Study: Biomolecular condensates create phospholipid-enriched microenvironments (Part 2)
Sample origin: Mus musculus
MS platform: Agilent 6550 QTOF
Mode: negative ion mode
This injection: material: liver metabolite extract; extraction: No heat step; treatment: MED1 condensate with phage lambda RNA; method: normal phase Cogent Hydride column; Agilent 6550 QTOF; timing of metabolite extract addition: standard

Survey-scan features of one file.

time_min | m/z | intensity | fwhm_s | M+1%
7.31 | 188.982 | 2.7e4 | 15 | -
7.36 | 289.531 | 3.6e4 | 7 | -
7.38 | 73.040 | 3.1e4 | 4 | -
7.46 | 100.934 | 2.7e4 | 7 | -
7.53 | 172.958 | 2.8e4 | 12 | -
7.57 | 60.017 | 2.8e4 | 7 | -
7.62 | 622.132 | 3.1e4 | 46 | -
7.64 | 100.934 | 2.5e4 | 6 | -
7.66 | 389.050 | 3.5e4 | 21 | -
7.81 | 203.104 | 2.8e4 | 8 | -
8.04 | 452.279 | 3.2e4 | 5 | -
8.20 | 302.534 | 4.0e4 | 19 | -
8.24 | 389.015 | 3.7e4 | 54 | -
8.27 | 625.147 | 3.5e4 | 5 | -
8.30 | 393.012 | 4.2e4 | 58 | -
8.32 | 203.056 | 4.5e4 | 5 | -
8.34 | 145.540 | 3.3e4 | 37 | -
8.40 | 560.140 | 4.4e4 | 4 | -
8.43 | 118.995 | 2.6e4 | 8 | -
8.52 | 130.052 | 2.6e4 | 5 | -
8.55 | 218.078 | 2.6e4 | 4 | -
8.57 | 127.077 | 3.0e4 | 5 | -
8.60 | 313.065 | 4.3e4 | 46 | -
8.62 | 268.050 | 3.2e4 | 4 | -
8.62 | 255.233 | 3.2e4 | 95 | -
8.62 | 89.024 | 2.3e4 | 4 | -
8.63 | 235.993 | 2.8e4 | 4 | -
8.67 | 389.050 | 4.2e4 | 55 | -
8.67 | 1034.992 | 4.1e4 | 98 | -
8.67 | 225.008 | 3.2e4 | 4 | -
8.68 | 325.034 | 4.0e4 | 5 | -
8.70 | 251.004 | 2.8e4 | 4 | -
8.70 | 194.990 | 2.5e4 | 20 | -
8.73 | 68.996 | 4.7e4 | 144 | -
8.73 | 162.983 | 3.6e4 | 137 | -
8.75 | 289.279 | 3.7e4 | 11 | -
8.75 | 249.977 | 2.2e4 | 29 | -
8.78 | 417.073 | 4.7e4 | 144 | -
8.80 | 561.834 | 4.3e4 | 10 | 62
8.81 | 560.827 | 4.4e4 | 11 | 63
8.81 | 890.591 | 3.8e4 | 6 | -
8.81 | 892.605 | 3.5e4 | 6 | -
8.81 | 99.009 | 3.1e4 | 8 | -
8.81 | 118.993 | 2.4e4 | 79 | -
8.81 | 168.991 | 2.4e4 | 86 | -
8.81 | 130.993 | 2.4e4 | 70 | -
8.83 | 188.982 | 3.9e4 | 144 | -
8.83 | 289.961 | 2.7e4 | 8 | -
8.85 | 146.046 | 4.1e4 | 14 | -
8.90 | 244.988 | 2.2e4 | 67 | -
8.91 | 939.100 | 2.5e4 | 4 | -
8.91 | 170.992 | 2.5e4 | 69 | -
8.93 | 144.994 | 4.6e4 | 141 | -
8.93 | 289.281 | 3.4e4 | 5 | -
8.93 | 138.985 | 3.0e4 | 110 | -
8.95 | 293.177 | 2.5e4 | 14 | -
8.95 | 622.802 | 2.2e4 | 4 | -
8.96 | 94.995 | 3.5e4 | 113 | -
8.96 | 242.987 | 2.9e4 | 108 | -
8.96 | 117.928 | 2.3e4 | 51 | -
9.00 | 61.988 | 2.8e4 | 68 | -
9.01 | 129.019 | 2.1e4 | 4 | -
9.03 | 354.054 | 2.8e4 | 4 | -
9.05 | 276.047 | 3.6e4 | 14 | -
9.06 | 610.802 | 2.0e4 | 10 | -
9.06 | 276.995 | 1.8e4 | 41 | -
9.06 | 147.030 | 1.8e4 | 4 | -
9.08 | 814.560 | 3.6e4 | 10 | 50
9.08 | 522.814 | 2.5e4 | 8 | 97
9.08 | 244.058 | 2.3e4 | 13 | -
9.10 | 902.601 | 2.3e4 | 5 | 100
9.10 | 378.097 | 2.3e4 | 4 | -
9.10 | 249.978 | 2.2e4 | 56 | -
9.10 | 131.945 | 1.7e4 | 39 | -
9.11 | 354.045 | 3.1e4 | 12 | -
9.11 | 323.034 | 2.6e4 | 11 | -
9.11 | 657.309 | 1.7e4 | 6 | -
9.13 | 226.997 | 1.7e4 | 40 | -
9.15 | 287.984 | 3.3e4 | 6 | -
9.15 | 854.522 | 3.0e4 | 9 | 47
9.16 | 286.023 | 3.2e4 | 5 | -
9.16 | 128.035 | 3.0e4 | 7 | -
9.16 | 170.046 | 2.4e4 | 5 | -
9.16 | 300.023 | 1.8e4 | 13 | -
9.16 | 510.816 | 1.7e4 | 8 | -
9.16 | 401.999 | 1.3e4 | 8 | -
9.18 | 252.998 | 2.3e4 | 66 | -
9.18 | 790.559 | 2.2e4 | 6 | -
9.18 | 159.067 | 1.4e4 | 8 | -
9.20 | 420.003 | 4.5e4 | 19 | -
9.20 | 613.139 | 1.5e4 | 8 | -
9.21 | 792.573 | 2.0e4 | 7 | -
9.21 | 161.045 | 1.8e4 | 5 | -
9.21 | 302.995 | 1.7e4 | 17 | -
9.21 | 408.998 | 1.2e4 | 24 | -
9.21 | 511.819 | 1.2e4 | 4 | -
9.21 | 605.147 | 1.1e4 | 6 | -
9.23 | 178.072 | 2.0e4 | 8 | -
9.23 | 270.066 | 1.9e4 | 6 | -
9.23 | 238.983 | 1.4e4 | 30 | -
9.23 | 158.939 | 1.3e4 | 24 | -
9.24 | 136.992 | 1.2e4 | 29 | -
9.24 | 145.540 | 9.1e3 | 12 | -
9.26 | 88.040 | 3.3e4 | 11 | -
9.26 | 428.041 | 2.4e4 | 7 | -
9.26 | 408.051 | 1.8e4 | 6 | -
9.26 | 392.051 | 1.2e4 | 11 | -
9.26 | 441.002 | 9.5e3 | 5 | -
9.28 | 319.008 | 4.8e4 | 9 | -
9.28 | 283.264 | 4.4e4 | 116 | -
9.28 | 313.065 | 3.2e4 | 18 | -
9.28 | 194.990 | 2.4e4 | 45 | -
9.28 | 321.001 | 2.2e4 | 7 | -
9.28 | 202.073 | 1.7e4 | 5 | -
9.28 | 331.027 | 1.2e4 | 10 | -
9.28 | 289.266 | 1.2e4 | 6 | -
9.28 | 367.005 | 1.1e4 | 25 | -
9.28 | 306.000 | 1.1e4 | 10 | -
9.28 | 267.010 | 1.1e4 | 29 | -
9.28 | 503.007 | 9.4e3 | 8 | -
9.28 | 427.001 | 9.0e3 | 5 | -
9.28 | 208.935 | 8.8e3 | 9 | -
9.29 | 258.038 | 3.7e4 | 7 | -
9.29 | 290.035 | 3.1e4 | 9 | -
9.29 | 212.059 | 1.4e4 | 4 | -
9.29 | 114.934 | 8.7e3 | 9 | -
9.29 | 280.992 | 8.5e3 | 12 | -
9.31 | 131.035 | 4.5e4 | 7 | -
9.31 | 229.046 | 3.2e4 | 8 | -
9.31 | 252.015 | 1.8e4 | 40 | -
9.31 | 165.020 | 1.2e4 | 24 | -
9.31 | 92.996 | 1.2e4 | 29 | -
9.31 | 101.934 | 1.0e4 | 14 | -
9.31 | 403.004 | 1.0e4 | 9 | -
9.31 | 142.995 | 9.4e3 | 18 | -
9.31 | 146.988 | 9.3e3 | 16 | -
9.33 | 371.868 | 1.4e4 | 13 | -
9.33 | 308.999 | 1.4e4 | 31 | -
9.33 | 430.835 | 1.4e4 | 12 | -
9.33 | 185.057 | 1.2e4 | 11 | -
9.33 | 335.902 | 1.0e4 | 7 | -
9.33 | 307.003 | 9.2e3 | 9 | -
9.34 | 176.998 | 1.7e4 | 29 | -
9.34 | 272.926 | 1.3e4 | 24 | -
9.34 | 435.083 | 1.3e4 | 29 | -
9.34 | 372.867 | 1.2e4 | 11 | -
9.34 | 392.953 | 1.2e4 | 5 | -
9.34 | 44.997 | 9.9e3 | 13 | -
9.36 | 564.918 | 1.8e4 | 5 | -
9.36 | 39.004 | 1.7e4 | 32 | -
9.36 | 123.044 | 1.6e4 | 30 | -
9.36 | 317.033 | 1.5e4 | 14 | -
9.36 | 566.915 | 1.4e4 | 5 | -
9.36 | 259.003 | 1.3e4 | 29 | -
9.36 | 431.011 | 1.3e4 | 28 | -
9.38 | 175.995 | 1.9e4 | 15 | -
9.38 | 351.104 | 1.7e4 | 8 | -
9.38 | 61.018 | 9.9e3 | 16 | -
9.38 | 707.008 | 9.5e3 | 8 | -
9.39 | 645.085 | 2.5e4 | 13 | -
9.39 | 647.075 | 1.5e4 | 7 | -
9.39 | 649.071 | 1.2e4 | 9 | -
9.39 | 296.922 | 1.0e4 | 17 | -
9.41 | 449.017 | 3.4e4 | 28 | -
9.41 | 308.099 | 2.8e4 | 17 | -
9.41 | 703.009 | 1.7e4 | 11 | -
9.41 | 326.992 | 1.6e4 | 33 | -
9.41 | 266.931 | 1.6e4 | 28 | -
9.41 | 705.006 | 1.4e4 | 7 | -
9.41 | 469.011 | 1.1e4 | 14 | -
9.41 | 210.006 | 9.7e3 | 8 | -
9.41 | 99.009 | 9.6e3 | 15 | -
9.43 | 816.138 | 4.1e4 | 8 | 44
9.43 | 566.084 | 1.4e4 | 6 | -
9.43 | 374.899 | 1.0e4 | 13 | -
9.43 | 458.998 | 8.2e3 | 5 | -
9.44 | 467.027 | 4.0e4 | 26 | 41
9.44 | 97.960 | 2.3e4 | 32 | -
9.44 | 156.928 | 2.3e4 | 29 | -
9.44 | 330.894 | 1.9e4 | 24 | -
9.44 | 393.013 | 1.5e4 | 30 | -
9.46 | 254.913 | 3.3e4 | 29 | -
9.46 | 253.915 | 2.7e4 | 30 | -
9.46 | 610.076 | 2.3e4 | 12 | -
9.46 | 424.988 | 1.4e4 | 11 | -
9.46 | 1043.025 | 1.3e4 | 6 | -
9.46 | 192.912 | 1.2e4 | 29 | -
9.46 | 1047.020 | 1.1e4 | 5 | -
9.48 | 699.009 | 3.5e4 | 10 | 42
9.48 | 1045.020 | 1.8e4 | 8 | -
9.48 | 426.988 | 1.1e4 | 12 | -
9.48 | 612.067 | 9.8e3 | 8 | -
9.49 | 716.999 | 1.4e4 | 10 | -
9.49 | 337.052 | 1.2e4 | 11 | -
9.51 | 195.906 | 3.4e4 | 82 | -
9.51 | 370.985 | 2.1e4 | 16 | -
9.51 | 304.066 | 1.9e4 | 8 | -
9.51 | 302.008 | 1.1e4 | 10 | -
9.53 | 732.973 | 1.6e4 | 11 | -
9.53 | 734.968 | 1.3e4 | 9 | -
